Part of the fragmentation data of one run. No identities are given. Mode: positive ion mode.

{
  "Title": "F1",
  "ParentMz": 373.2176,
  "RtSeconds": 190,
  "peaks": [[120.9778,450],[215.9202,450],[227.1982,337],[232.9200,500],[246.8784,400],[247.9328,999],[254.8784,450],[276.9923,437],[277.9225,462],[287.9450,425],[331.9525,412],[332.9316,400],[339.0025,387],[356.2143,375]]
}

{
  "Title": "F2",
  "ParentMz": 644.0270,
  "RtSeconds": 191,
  "peaks": [[134.9683,186],[178.0650,186],[203.9897,164],[247.9312,240],[274.9392,224],[279.0353,158],[450.0667,180],[491.0025,175],[538.0035,289],[593.0106,147],[602.0142,601],[619.9591,158],[641.0064,999],[641.5065,186]]
}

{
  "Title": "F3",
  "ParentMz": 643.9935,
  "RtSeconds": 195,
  "peaks": [[155.0096,298],[265.9483,340],[280.8756,266],[311.0097,287],[313.9265,276],[416.4370,319],[445.8898,372],[496.0072,298],[557.4841,361],[562.0188,276],[583.3106,298],[602.0018,276],[641.0063,999],[641.4981,595]]
}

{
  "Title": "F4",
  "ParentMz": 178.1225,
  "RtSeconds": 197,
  "peaks": [[100.0196,98],[101.0604,115],[119.0467,84],[150.0148,67],[150.9767,101],[154.9443,118],[160.9798,54],[166.9822,54],[175.0537,91],[178.1207,999]]
}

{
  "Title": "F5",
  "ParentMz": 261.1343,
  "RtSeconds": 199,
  "peaks": [[80.9472,52],[133.9756,65],[138.9879,95],[155.1091,101],[215.1022,61],[239.0790,92],[256.9523,68],[261.1320,999]]
}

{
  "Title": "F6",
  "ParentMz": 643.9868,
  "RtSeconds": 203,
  "peaks": [[166.9489,364],[226.9233,351],[287.0815,351],[321.9712,486],[328.9980,351],[423.7378,351],[439.8223,634],[452.0389,472],[475.9930,364],[555.3262,553],[589.3213,391],[591.9687,391],[602.0200,837],[641.0181,999]]
}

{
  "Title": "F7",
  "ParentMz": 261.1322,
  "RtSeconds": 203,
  "peaks": [[174.8786,54],[191.0571,106],[234.9572,70],[236.0412,58],[237.9762,48],[239.0785,118],[261.1339,999]]
}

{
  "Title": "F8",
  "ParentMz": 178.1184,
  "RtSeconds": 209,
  "peaks": [[107.0290,584],[119.0493,999],[130.9954,292],[153.9353,224],[172.9527,213],[176.0150,337]]
}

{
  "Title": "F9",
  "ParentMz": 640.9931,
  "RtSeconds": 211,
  "peaks": [[210.9164,794],[214.9102,768],[253.0230,640],[276.8869,871],[327.9530,640],[329.9604,692],[336.0028,768],[372.0262,973],[380.7811,743],[448.1822,845],[474.2084,717],[569.3158,666],[602.0302,768],[603.0194,999]]
}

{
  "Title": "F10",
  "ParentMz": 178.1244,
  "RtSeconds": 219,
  "peaks": [[91.0527,38],[119.0502,338],[149.0125,46],[172.9555,70],[178.1236,999]]
}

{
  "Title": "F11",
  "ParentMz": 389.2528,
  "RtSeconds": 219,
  "peaks": [[140.9136,75],[183.9527,84],[212.9156,87],[266.9213,84],[273.3264,120],[313.9402,81],[326.9617,81],[344.8634,78],[353.7924,105],[355.9522,78],[366.9524,108],[368.9919,117],[387.2331,105],[389.2527,999]]
}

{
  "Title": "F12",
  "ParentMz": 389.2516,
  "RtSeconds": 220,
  "peaks": [[144.0943,48],[149.0246,107],[171.1195,38],[249.1876,36],[323.8203,38],[326.8756,36],[330.0046,39],[350.9981,59],[360.0073,39],[368.0136,36],[369.9971,51],[371.8615,38],[386.9205,46],[389.2542,999]]
}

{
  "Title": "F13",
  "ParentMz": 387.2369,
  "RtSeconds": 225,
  "peaks": [[93.0687,77],[100.0867,108],[115.9584,133],[130.0671,80],[219.0448,77],[226.9518,71],[228.9102,111],[297.0701,102],[302.8083,89],[346.1374,108],[353.0479,89],[354.2002,99],[362.0248,80],[387.2337,999]]
}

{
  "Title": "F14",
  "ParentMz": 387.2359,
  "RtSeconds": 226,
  "peaks": [[81.0334,65],[115.0669,75],[160.0493,67],[164.0132,72],[187.1093,60],[231.0669,60],[261.1170,84],[302.9255,82],[349.1328,108],[349.9507,60],[362.0769,75],[367.0093,79],[385.2734,67],[387.2370,999]]
}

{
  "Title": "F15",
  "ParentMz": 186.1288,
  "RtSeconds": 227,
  "peaks": [[75.0249,53],[79.0231,61],[100.0647,131],[127.0925,325],[143.9578,76],[144.9888,88],[145.1050,363],[145.9512,66],[150.9778,81],[163.1150,999],[163.9395,61],[181.1266,217],[182.1351,73],[186.1318,204]]
}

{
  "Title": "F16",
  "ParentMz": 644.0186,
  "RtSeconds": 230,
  "peaks": [[193.9639,124],[211.0169,95],[242.0564,102],[306.7762,105],[322.1054,102],[365.1274,105],[499.0138,105],[542.0468,108],[602.0104,121],[602.0353,159],[640.9536,108],[641.0066,439],[641.5091,169],[644.0132,999]]
}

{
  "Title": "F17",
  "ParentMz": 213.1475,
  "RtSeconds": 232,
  "peaks": [[77.0043,60],[125.9822,67],[140.9964,46],[143.9934,65],[159.9755,51],[171.9887,44],[172.9051,70],[187.9237,70],[192.9149,39],[195.1216,100],[197.0932,51],[213.1449,999]]
}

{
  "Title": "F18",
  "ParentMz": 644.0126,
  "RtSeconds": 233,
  "peaks": [[211.0338,69],[250.9383,118],[287.1460,58],[336.9539,62],[353.2509,77],[547.0515,64],[575.4869,62],[602.0140,138],[603.0357,90],[640.9973,236],[641.4293,64],[641.5033,110],[642.0195,75],[644.0158,999]]
}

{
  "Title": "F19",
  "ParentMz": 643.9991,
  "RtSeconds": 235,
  "peaks": [[252.9664,250],[270.0102,216],[332.9416,266],[357.2294,233],[378.7993,250],[491.8730,225],[559.0599,216],[565.0017,225],[582.0190,266],[602.0178,924],[604.5082,241],[609.7158,233],[631.0205,250],[640.9957,999]]
}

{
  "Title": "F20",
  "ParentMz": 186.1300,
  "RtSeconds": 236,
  "peaks": [[75.0271,62],[90.9775,68],[99.0629,59],[101.0449,70],[117.9837,86],[127.0943,110],[130.9281,73],[145.1035,328],[154.9616,75],[163.1129,999],[181.0134,53],[181.1251,57],[184.0910,57],[186.1293,176]]
}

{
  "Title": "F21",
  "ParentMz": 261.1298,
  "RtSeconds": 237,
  "peaks": [[135.0266,54],[140.0524,145],[147.1143,91],[148.0366,91],[200.8917,115],[228.9283,98],[233.0952,74],[261.1308,999]]
}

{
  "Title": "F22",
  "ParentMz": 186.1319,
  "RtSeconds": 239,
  "peaks": [[74.9536,37],[75.0269,83],[85.1015,37],[93.0330,41],[98.9714,34],[103.0618,40],[117.9797,36],[127.0956,86],[145.1058,188],[153.0172,37],[163.1143,999],[164.1181,34],[181.1278,221],[186.1296,178]]
}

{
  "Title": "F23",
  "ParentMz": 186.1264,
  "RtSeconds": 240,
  "peaks": [[75.0261,82],[80.9993,110],[84.9568,79],[85.1027,76],[117.0714,90],[119.9722,70],[145.1031,135],[146.9605,70],[157.9742,76],[163.0471,90],[163.1152,999],[164.1192,138],[181.1287,248],[181.9530,70]]
}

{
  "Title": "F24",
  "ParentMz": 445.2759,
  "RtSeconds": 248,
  "peaks": [[117.0720,63],[136.0075,61],[150.9826,68],[163.0326,85],[256.9258,71],[267.0127,58],[269.0876,100],[287.0643,88],[312.2907,63],[330.0943,71],[363.0652,61],[415.0370,83],[417.4931,66],[445.2755,999]]
}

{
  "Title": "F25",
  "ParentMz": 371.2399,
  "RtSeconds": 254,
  "peaks": [[179.9553,204],[229.9538,178],[290.9843,209],[309.9521,188],[309.9780,356],[330.8120,230],[339.0031,288],[348.9996,340],[351.9479,209],[352.0599,251],[353.1895,178],[358.0169,251],[369.3010,162],[371.2376,999]]
}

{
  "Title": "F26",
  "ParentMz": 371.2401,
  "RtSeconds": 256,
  "peaks": [[193.1290,444],[212.9143,395],[243.9374,481],[271.9340,407],[279.2401,395],[309.9923,481],[313.9405,481],[338.9354,395],[339.0027,407],[340.7732,666],[348.9991,999],[351.1244,456],[358.0110,802],[367.0168,444]]
}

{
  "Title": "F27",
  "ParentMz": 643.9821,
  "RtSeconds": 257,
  "peaks": [[275.1215,205],[376.9890,172],[404.0251,165],[404.8921,205],[463.0305,218],[464.7794,212],[518.9069,179],[577.0140,245],[581.0154,205],[583.5293,159],[602.0227,503],[623.9641,159],[641.0175,999],[641.3001,165]]
}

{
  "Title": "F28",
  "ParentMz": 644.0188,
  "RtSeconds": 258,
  "peaks": [[99.9861,337],[131.0030,337],[164.0200,303],[296.9107,326],[347.0248,314],[362.9973,359],[370.9755,370],[429.0606,427],[511.3167,314],[515.7446,359],[552.0344,326],[565.0374,314],[602.0191,763],[641.0092,999]]
}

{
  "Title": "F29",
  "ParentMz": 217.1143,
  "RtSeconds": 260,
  "peaks": [[80.9463,390],[118.9243,512],[172.0441,609],[176.9244,804],[180.9948,999],[188.1140,633],[199.0996,682]]
}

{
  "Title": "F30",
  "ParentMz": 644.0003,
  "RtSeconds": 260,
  "peaks": [[133.9724,58],[264.0406,69],[305.0379,60],[319.8824,54],[365.1317,60],[409.3889,73],[413.1627,54],[429.2178,67],[579.0409,54],[602.0234,173],[614.1497,58],[640.9167,58],[641.0079,177],[644.0098,999]]
}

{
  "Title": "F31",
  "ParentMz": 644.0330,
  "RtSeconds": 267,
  "peaks": [[152.9691,245],[227.1411,292],[272.9906,217],[421.0303,236],[454.9897,226],[500.9397,245],[502.6049,264],[507.9382,226],[567.0164,283],[580.0320,217],[586.0655,311],[600.0186,226],[602.0135,320],[641.0002,999]]
}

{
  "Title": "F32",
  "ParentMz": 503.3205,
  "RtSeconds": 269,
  "peaks": [[123.1160,72],[187.0151,66],[278.1878,98],[321.9293,72],[355.2126,66],[387.0499,87],[418.2249,64],[434.1120,66],[453.9539,74],[457.1281,64],[460.4933,82],[483.8714,95],[501.3810,74],[503.3165,999]]
}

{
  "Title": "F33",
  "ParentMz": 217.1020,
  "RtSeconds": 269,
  "peaks": [[84.9607,155],[133.9308,47],[142.9264,91],[172.9916,97],[174.9702,73],[176.0343,105],[192.9586,62],[212.9255,79],[213.9833,79],[217.1043,999]]
}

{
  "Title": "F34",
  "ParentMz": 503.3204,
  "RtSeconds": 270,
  "peaks": [[161.0244,65],[237.0025,73],[248.9084,71],[295.0205,106],[329.2026,81],[401.8460,65],[402.1130,90],[427.4929,71],[441.0224,79],[441.3394,68],[441.6592,95],[474.0467,81],[501.0335,73],[503.3179,999]]
}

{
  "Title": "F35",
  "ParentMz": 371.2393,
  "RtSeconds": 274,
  "peaks": [[161.0660,134],[212.9248,100],[245.9359,100],[247.9329,103],[270.0807,110],[284.9102,110],[321.7187,134],[329.9974,117],[334.3080,121],[339.0096,114],[340.0078,124],[348.6853,183],[369.3618,110],[371.2374,999]]
}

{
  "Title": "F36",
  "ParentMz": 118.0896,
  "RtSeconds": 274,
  "peaks": [[90.9017,67],[91.0567,103],[92.9003,36],[118.0867,999]]
}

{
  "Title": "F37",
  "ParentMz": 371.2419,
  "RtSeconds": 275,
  "peaks": [[97.0656,76],[127.1084,73],[138.9852,155],[165.0031,76],[229.9201,79],[273.0659,81],[297.9977,89],[308.9928,94],[328.7303,81],[330.0053,76],[338.0163,87],[338.3582,79],[360.0059,191],[371.2375,999]]
}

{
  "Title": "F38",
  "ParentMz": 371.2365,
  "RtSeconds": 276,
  "peaks": [[138.9901,596],[143.0001,515],[144.9859,532],[157.0965,677],[228.9750,515],[245.9419,515],[267.9345,515],[308.9616,564],[309.9449,628],[318.9963,515],[323.2164,515],[334.9740,515],[348.9993,966],[358.0077,999]]
}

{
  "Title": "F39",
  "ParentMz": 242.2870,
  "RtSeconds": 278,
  "peaks": [[199.1332,83],[201.0964,92],[219.0927,105],[221.0650,49],[232.8946,71],[242.2848,999]]
}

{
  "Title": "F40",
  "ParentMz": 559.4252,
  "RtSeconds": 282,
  "peaks": [[117.0878,733],[175.1342,799],[233.1748,780],[234.8688,247],[241.0209,285],[309.2361,266],[367.2604,304],[407.2993,276],[429.8010,295],[508.0488,285],[541.3943,999],[542.3870,276],[542.4208,276],[559.4214,314]]
}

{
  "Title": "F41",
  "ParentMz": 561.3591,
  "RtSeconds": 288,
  "peaks": [[115.0565,59],[160.0132,68],[209.0600,92],[225.0806,50],[374.0348,61],[379.9039,61],[499.1016,63],[516.1235,56],[518.6863,50],[518.9514,61],[522.9104,72],[530.8442,79],[541.4064,156],[561.3611,999]]
}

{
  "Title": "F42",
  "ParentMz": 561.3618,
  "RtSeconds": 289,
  "peaks": [[133.0611,59],[214.8706,52],[356.8711,71],[406.6900,64],[413.1664,57],[421.7669,54],[439.8934,64],[450.9702,71],[473.0398,54],[504.5421,59],[519.5172,64],[528.5200,66],[548.0240,64],[561.3652,999]]
}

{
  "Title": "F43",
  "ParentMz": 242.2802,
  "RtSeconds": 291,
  "peaks": [[119.0646,108],[129.0917,108],[141.1284,53],[169.0515,85],[225.1442,73],[242.2832,999]]
}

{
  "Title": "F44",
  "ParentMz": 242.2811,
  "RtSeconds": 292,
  "peaks": [[84.0817,50],[163.1739,55],[199.2267,60],[207.0945,52],[217.0502,92],[219.9601,75],[223.1721,65],[232.1275,72],[242.2840,999]]
}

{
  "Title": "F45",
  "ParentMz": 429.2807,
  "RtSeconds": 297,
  "peaks": [[120.0866,89],[143.0114,145],[145.1769,86],[166.0124,77],[243.1174,71],[280.8808,74],[293.1514,71],[311.0166,71],[341.1709,80],[348.9827,74],[358.9625,80],[408.0661,92],[408.9554,92],[429.2841,999]]
}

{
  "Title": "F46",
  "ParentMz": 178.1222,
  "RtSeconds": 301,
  "peaks": [[91.0553,92],[114.9741,46],[119.0480,60],[133.9826,95],[162.9761,122],[172.0016,84],[178.1239,999]]
}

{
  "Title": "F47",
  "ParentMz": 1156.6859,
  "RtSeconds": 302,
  "peaks": [[184.1697,191],[212.1633,285],[261.1618,77],[284.1632,75],[299.1638,96],[327.1701,98],[538.3318,172],[539.3092,93],[541.3054,114],[556.3422,123],[669.4116,96],[945.5288,135],[946.5202,95],[1156.6738,999]]
}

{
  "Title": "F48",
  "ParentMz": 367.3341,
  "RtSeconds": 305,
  "peaks": [[161.1187,88],[173.1105,120],[183.1822,299],[184.1691,91],[184.1925,81],[218.0947,107],[320.8559,88],[325.0236,81],[327.2367,127],[333.2449,91],[349.3165,378],[350.3292,107],[365.2673,85],[367.3364,999]]
}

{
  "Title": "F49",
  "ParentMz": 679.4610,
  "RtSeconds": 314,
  "peaks": [[141.0941,78],[276.9866,45],[356.9992,62],[376.1393,51],[415.4528,64],[423.2663,49],[483.5647,47],[513.6949,45],[545.1403,47],[545.9072,57],[589.0509,49],[664.0686,72],[665.2993,45],[679.4615,999]]
}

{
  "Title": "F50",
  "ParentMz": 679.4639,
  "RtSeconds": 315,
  "peaks": [[113.1286,24],[176.9711,31],[289.0195,23],[302.8485,21],[372.9163,31],[375.2033,22],[380.1503,29],[483.6765,33],[487.0756,26],[619.0157,26],[637.0173,33],[677.0385,26],[677.2794,25],[679.4592,999]]
}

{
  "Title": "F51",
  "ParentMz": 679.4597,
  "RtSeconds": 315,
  "peaks": [[154.8792,12],[194.0179,14],[326.2652,14],[440.8243,12],[557.0289,14],[575.7018,10],[588.7864,16],[592.0212,10],[622.9996,11],[630.6599,14],[655.9765,11],[675.5053,15],[677.2386,13],[679.4611,999]]
}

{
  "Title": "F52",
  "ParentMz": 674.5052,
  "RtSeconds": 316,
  "peaks": [[117.0866,180],[175.1316,194],[233.1746,120],[323.8906,102],[350.2597,106],[495.0868,120],[628.4850,95],[628.9938,113],[632.9317,102],[635.1339,141],[642.9907,120],[657.4803,226],[658.4858,131],[674.5094,999]]
}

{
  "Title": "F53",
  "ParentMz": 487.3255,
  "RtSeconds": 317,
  "peaks": [[90.9805,50],[191.1069,64],[314.9296,97],[381.0930,83],[401.1697,69],[410.9917,78],[445.2781,103],[465.1729,50],[469.1960,69],[471.2740,67],[487.3222,999]]
}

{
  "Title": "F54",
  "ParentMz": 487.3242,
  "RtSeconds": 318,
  "peaks": [[153.0127,75],[247.1289,45],[248.9011,55],[256.0022,58],[259.9707,45],[401.0771,53],[409.1323,65],[425.5232,81],[433.0160,70],[442.1922,166],[442.9984,73],[444.8195,48],[445.2813,55],[487.3244,999]]
}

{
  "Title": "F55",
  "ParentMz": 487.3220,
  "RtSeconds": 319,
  "peaks": [[142.9469,63],[145.0455,79],[165.0912,60],[172.9482,71],[215.1750,73],[228.8648,76],[285.2707,81],[313.2747,115],[369.8697,63],[420.1824,110],[440.1570,66],[458.2437,68],[464.9851,79],[487.3234,999]]
}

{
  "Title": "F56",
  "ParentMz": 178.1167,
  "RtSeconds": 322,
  "peaks": [[91.0525,308],[119.0503,999],[125.9623,186],[135.0034,122],[172.9538,105]]
}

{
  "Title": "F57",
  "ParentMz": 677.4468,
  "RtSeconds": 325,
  "peaks": [[132.9283,109],[197.9433,68],[255.1900,116],[260.8669,78],[319.1029,85],[319.2239,82],[353.1984,92],[401.0431,85],[414.4849,92],[421.0539,68],[455.9821,82],[634.9875,71],[638.9514,88],[677.4482,999]]
}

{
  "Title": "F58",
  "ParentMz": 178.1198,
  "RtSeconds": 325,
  "peaks": [[117.0693,58],[119.0495,350],[131.0018,40],[139.9664,40],[166.1112,67],[178.1219,999]]
}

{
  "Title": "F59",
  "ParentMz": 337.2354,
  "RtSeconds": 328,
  "peaks": [[116.0747,32],[143.9951,25],[157.0330,34],[195.1280,40],[205.1324,25],[211.1678,25],[234.7974,29],[235.9349,38],[317.1892,28],[321.0854,32],[333.8947,26],[335.1607,28],[335.2234,33],[337.2337,999]]
}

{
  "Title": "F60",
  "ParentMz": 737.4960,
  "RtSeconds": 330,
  "peaks": [[129.0961,102],[145.0094,59],[191.1206,80],[220.0173,59],[230.8537,80],[313.1943,83],[411.1854,52],[437.1887,59],[458.1950,108],[659.9980,108],[676.8897,83],[713.9129,77],[735.4838,120],[737.5049,999]]
}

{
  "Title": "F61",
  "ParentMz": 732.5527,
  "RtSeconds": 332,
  "peaks": [[82.9425,244],[99.0793,211],[117.0885,999],[233.1779,444],[259.0258,311],[283.0552,277],[349.2523,466],[397.9514,244],[493.0365,266],[531.0072,400],[697.5560,510],[708.0322,366],[714.5781,200],[729.4350,266]]
}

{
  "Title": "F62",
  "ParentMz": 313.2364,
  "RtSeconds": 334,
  "peaks": [[197.0868,96],[211.1670,84],[236.8328,84],[251.1960,87],[256.2337,61],[279.2337,74],[280.1139,71],[295.1710,58],[311.2224,74],[313.2340,999]]
}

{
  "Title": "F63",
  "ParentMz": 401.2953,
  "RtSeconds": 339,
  "peaks": [[74.9332,233],[115.9620,358],[123.0786,258],[125.0194,300],[133.9678,266],[316.8582,225],[339.2247,241],[346.9939,233],[356.9910,266],[359.9937,275],[367.0023,633],[377.0073,999],[384.2480,241],[399.2732,475]]
}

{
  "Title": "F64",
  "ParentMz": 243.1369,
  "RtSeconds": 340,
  "peaks": [[109.0962,104],[137.1322,150],[141.1674,147],[186.9849,73],[189.2029,162],[191.1021,116],[193.0338,73],[215.0081,100],[219.0054,89],[219.2768,131],[241.2173,73],[243.1361,999]]
}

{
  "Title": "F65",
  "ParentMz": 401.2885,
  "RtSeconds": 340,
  "peaks": [[115.9585,139],[118.1227,55],[133.9678,52],[158.0702,66],[177.0347,75],[310.9819,71],[335.9937,73],[366.9941,141],[377.0035,64],[388.0073,62],[389.0161,87],[399.2482,105],[399.3058,82],[401.2867,999]]
}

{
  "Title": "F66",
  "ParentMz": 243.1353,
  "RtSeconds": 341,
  "peaks": [[177.9807,766],[197.1886,766],[200.9985,666],[225.1848,999],[225.2234,965],[241.2627,766]]
}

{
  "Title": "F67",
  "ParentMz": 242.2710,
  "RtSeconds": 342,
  "peaks": [[85.1005,999],[118.1045,493],[210.9444,324]]
}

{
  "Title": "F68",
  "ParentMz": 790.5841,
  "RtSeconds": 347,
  "peaks": [[118.0927,480],[176.1374,799],[176.9746,639],[195.0226,480],[198.9703,460],[231.0063,400],[335.0207,480],[502.0139,699],[589.1878,440],[719.6983,679],[729.9412,440],[753.9637,539],[788.4673,519],[790.5798,999]]
}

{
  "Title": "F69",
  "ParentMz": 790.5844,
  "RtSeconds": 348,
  "peaks": [[117.0920,418],[175.1141,383],[176.0336,395],[283.0616,395],[291.2118,302],[329.2060,337],[457.0309,267],[504.6699,372],[638.2910,256],[718.9719,302],[748.0903,290],[764.0662,407],[788.8686,407],[790.5934,999]]
}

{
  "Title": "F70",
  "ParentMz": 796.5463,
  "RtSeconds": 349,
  "peaks": [[119.0990,48],[229.8695,69],[292.2096,41],[308.3732,54],[327.0374,48],[345.6936,56],[361.2103,39],[364.0132,37],[449.1987,43],[475.9813,47],[590.0356,43],[709.9761,56],[793.5168,45],[796.5426,999]]
}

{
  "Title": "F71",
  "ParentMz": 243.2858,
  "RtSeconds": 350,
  "peaks": [[83.0866,125],[84.0523,198],[85.1010,213],[97.1025,250],[183.1191,228],[223.1665,191],[226.1950,294],[243.2866,999]]
}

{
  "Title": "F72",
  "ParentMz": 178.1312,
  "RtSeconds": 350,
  "peaks": [[91.0545,229],[119.0501,999],[120.9321,202],[136.9327,274]]
}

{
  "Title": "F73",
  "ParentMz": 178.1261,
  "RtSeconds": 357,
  "peaks": [[119.0486,999],[136.9264,333],[140.9967,190],[149.0103,238],[158.9593,285],[159.0147,500]]
}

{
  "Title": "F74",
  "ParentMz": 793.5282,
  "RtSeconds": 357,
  "peaks": [[173.1113,89],[286.1596,134],[291.0200,113],[307.0309,82],[319.8851,89],[373.2258,76],[399.1109,89],[571.0395,82],[648.0982,86],[670.9865,93],[711.9030,82],[730.9241,185],[759.1779,89],[793.5246,999]]
}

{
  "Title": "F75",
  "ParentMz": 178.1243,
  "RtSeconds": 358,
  "peaks": [[91.0551,70],[119.0465,128],[120.0520,30],[135.9283,43],[137.0687,36],[159.0055,102],[178.1242,999]]
}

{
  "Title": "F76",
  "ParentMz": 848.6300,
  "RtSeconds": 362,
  "peaks": [[135.0984,296],[175.1322,384],[222.0119,200],[223.8807,264],[233.1745,168],[307.0828,192],[326.7907,216],[412.2158,288],[489.0319,184],[489.2895,160],[711.0012,160],[747.0603,208],[769.0422,176],[848.6328,999]]
}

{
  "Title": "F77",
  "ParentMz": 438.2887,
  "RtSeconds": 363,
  "peaks": [[117.0937,135],[179.1009,72],[245.0733,75],[254.1525,72],[259.1193,50],[262.9365,56],[266.2904,69],[339.2829,66],[389.7289,75],[398.9715,72],[401.1758,53],[417.0380,110],[420.3758,56],[438.2853,999]]
}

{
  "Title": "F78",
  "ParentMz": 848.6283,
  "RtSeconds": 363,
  "peaks": [[99.0771,121],[118.0995,173],[150.8943,117],[175.1346,434],[229.0220,121],[259.0671,117],[441.3172,229],[568.0386,149],[664.9112,112],[719.4891,126],[761.0966,112],[790.9301,126],[831.5856,145],[848.6371,999]]
}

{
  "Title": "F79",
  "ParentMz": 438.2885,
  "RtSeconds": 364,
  "peaks": [[81.0316,124],[98.9850,64],[101.0724,82],[117.0701,53],[232.1352,60],[255.0114,60],[289.1684,53],[325.1082,60],[398.3283,47],[401.2588,51],[435.7704,71],[435.8148,93],[436.1645,51],[438.2888,999]]
}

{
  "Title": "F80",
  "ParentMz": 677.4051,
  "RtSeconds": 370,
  "peaks": [[89.0591,73],[243.2539,73],[279.9311,120],[394.8481,96],[410.0291,66],[485.3249,129],[538.5031,183],[567.2208,66],[598.2429,90],[600.9889,83],[631.3919,80],[632.4203,80],[635.0449,70],[677.4088,999]]
}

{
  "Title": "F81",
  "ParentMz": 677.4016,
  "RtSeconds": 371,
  "peaks": [[101.0586,300],[103.0387,312],[133.0853,325],[133.9612,312],[145.1034,312],[269.2755,287],[283.1613,350],[498.1577,412],[538.4736,287],[631.4019,686],[632.4078,999],[654.0153,312],[662.4280,325],[672.9212,300]]
}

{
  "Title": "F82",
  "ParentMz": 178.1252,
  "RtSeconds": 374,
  "peaks": [[119.0499,303],[121.0123,36],[178.1224,999]]
}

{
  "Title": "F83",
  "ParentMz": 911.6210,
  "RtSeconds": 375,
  "peaks": [[117.0895,411],[146.9998,470],[283.2596,725],[284.2627,705],[303.9655,372],[389.3819,450],[469.0257,568],[638.1067,509],[766.3956,431],[906.0131,411],[906.4305,411],[908.2759,490],[908.7449,999],[909.7564,490]]
}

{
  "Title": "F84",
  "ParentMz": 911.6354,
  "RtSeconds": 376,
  "peaks": [[283.2625,43],[291.1942,33],[303.0472,38],[329.2047,79],[539.3163,35],[630.9896,51],[663.4217,41],[701.2379,33],[709.1515,52],[865.0023,30],[907.0217,33],[908.6801,49],[908.9724,29],[911.6271,999]]
}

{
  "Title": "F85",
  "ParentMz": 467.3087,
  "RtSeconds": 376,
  "peaks": [[99.0824,71],[117.0911,85],[223.1509,65],[263.2426,85],[280.0572,102],[288.9618,85],[295.9596,65],[349.1561,112],[387.1911,112],[387.2278,68],[416.8927,92],[429.2847,71],[443.5420,129],[467.3107,999]]
}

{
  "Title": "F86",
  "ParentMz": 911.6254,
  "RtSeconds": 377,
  "peaks": [[199.1450,38],[213.1290,41],[255.2301,31],[283.2628,111],[297.0671,28],[311.2866,34],[452.9263,34],[668.2806,28],[808.8802,29],[826.9029,35],[869.0466,38],[907.6935,45],[908.7483,65],[911.6290,999]]
}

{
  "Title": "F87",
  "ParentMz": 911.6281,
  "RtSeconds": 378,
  "peaks": [[96.9181,22],[184.9212,31],[283.2655,40],[309.2038,22],[614.5980,18],[680.4451,18],[762.5889,26],[906.1486,24],[906.5172,26],[907.6740,50],[908.7540,34],[908.9012,26],[909.7234,21],[911.6273,999]]
}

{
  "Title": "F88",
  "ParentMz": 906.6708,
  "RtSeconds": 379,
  "peaks": [[175.1388,192],[283.2602,265],[334.1915,107],[381.1835,141],[389.9284,113],[390.2493,158],[444.3473,107],[826.2287,124],[848.9517,130],[866.9230,169],[889.6497,119],[903.5635,164],[904.5924,158],[906.6724,999]]
}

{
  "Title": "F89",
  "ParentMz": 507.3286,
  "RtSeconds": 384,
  "peaks": [[84.0454,124],[145.1046,79],[185.0265,93],[243.1088,65],[244.1249,82],[274.8242,72],[339.2351,55],[380.9907,65],[500.9823,79],[505.3243,96],[507.3332,999]]
}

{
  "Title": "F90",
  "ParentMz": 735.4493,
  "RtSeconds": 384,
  "peaks": [[135.1202,80],[140.9023,72],[176.9849,80],[186.0000,102],[463.1828,69],[548.4763,64],[563.5082,166],[631.4249,139],[643.3833,67],[689.4544,96],[691.4460,72],[719.9001,64],[733.3557,72],[735.4547,999]]
}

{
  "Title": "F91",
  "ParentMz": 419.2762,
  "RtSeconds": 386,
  "peaks": [[147.0802,54],[239.8659,47],[248.1297,104],[277.1567,38],[291.0096,45],[336.2150,40],[357.2303,43],[419.2747,999]]
}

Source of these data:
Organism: Homo sapiens
Instrument: maXis impact HD
This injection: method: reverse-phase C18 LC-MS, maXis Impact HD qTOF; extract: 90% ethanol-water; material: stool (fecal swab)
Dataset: American Gut Phase 1 - Metabolomics
Repository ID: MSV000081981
